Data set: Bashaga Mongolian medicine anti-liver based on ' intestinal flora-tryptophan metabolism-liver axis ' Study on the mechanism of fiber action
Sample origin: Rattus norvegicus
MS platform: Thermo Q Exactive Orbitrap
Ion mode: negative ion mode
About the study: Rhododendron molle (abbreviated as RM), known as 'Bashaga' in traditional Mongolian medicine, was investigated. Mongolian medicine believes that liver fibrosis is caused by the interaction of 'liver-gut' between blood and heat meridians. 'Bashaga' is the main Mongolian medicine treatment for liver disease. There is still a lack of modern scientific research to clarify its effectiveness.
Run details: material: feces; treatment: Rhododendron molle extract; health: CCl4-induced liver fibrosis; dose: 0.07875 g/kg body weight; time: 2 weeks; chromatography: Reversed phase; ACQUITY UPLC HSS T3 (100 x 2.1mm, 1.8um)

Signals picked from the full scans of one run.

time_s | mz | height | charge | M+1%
523 | 550.352 | 6.9e4 | - | -
523 | 225.897 | 5.8e4 | - | -
523 | 148.918 | 5.8e4 | - | -
523 | 409.296 | 5.6e4 | - | -
523 | 229.916 | 4.1e4 | - | -
523 | 535.309 | 4.1e4 | - | -
523 | 438.367 | 3.5e4 | - | -
523 | 353.200 | 3.1e4 | - | -
523 | 120.896 | 3.1e4 | - | -
523 | 189.931 | 3.1e4 | - | -
525 | 389.270 | 1.5e5 | - | -
525 | 441.301 | 7.5e4 | - | -
525 | 430.300 | 7.3e4 | - | -
525 | 258.916 | 6.7e4 | - | -
525 | 479.374 | 5.4e4 | - | -
525 | 565.374 | 4.9e4 | - | -
525 | 307.856 | 3.6e4 | - | -
525 | 246.864 | 3.4e4 | - | -
525 | 163.003 | 3.3e4 | - | -
525 | 145.941 | 3.1e4 | - | -
527 | 243.196 | 3.7e5 | - | -
527 | 365.237 | 3.4e5 | 1 | 25
527 | 552.367 | 1.8e5 | 1 | 35
527 | 579.330 | 1.0e5 | - | -
527 | 163.896 | 9.7e4 | - | -
527 | 228.904 | 3.0e4 | - | -
530 | 455.242 | 2.0e5 | 1 | 28
530 | 162.019 | 1.2e5 | - | -
530 | 384.161 | 8.3e4 | - | -
530 | 119.906 | 6.9e4 | - | -
530 | 487.306 | 4.5e4 | - | -
530 | 215.001 | 3.8e4 | - | -
530 | 235.844 | 3.1e4 | - | -
530 | 494.106 | 2.8e4 | - | -
532 | 445.257 | 4.5e5 | - | -
532 | 450.268 | 4.4e5 | - | -
532 | 507.317 | 3.8e5 | 1 | 29
532 | 462.248 | 3.2e5 | - | -
532 | 470.312 | 2.3e5 | - | -
532 | 525.320 | 2.1e5 | - | -
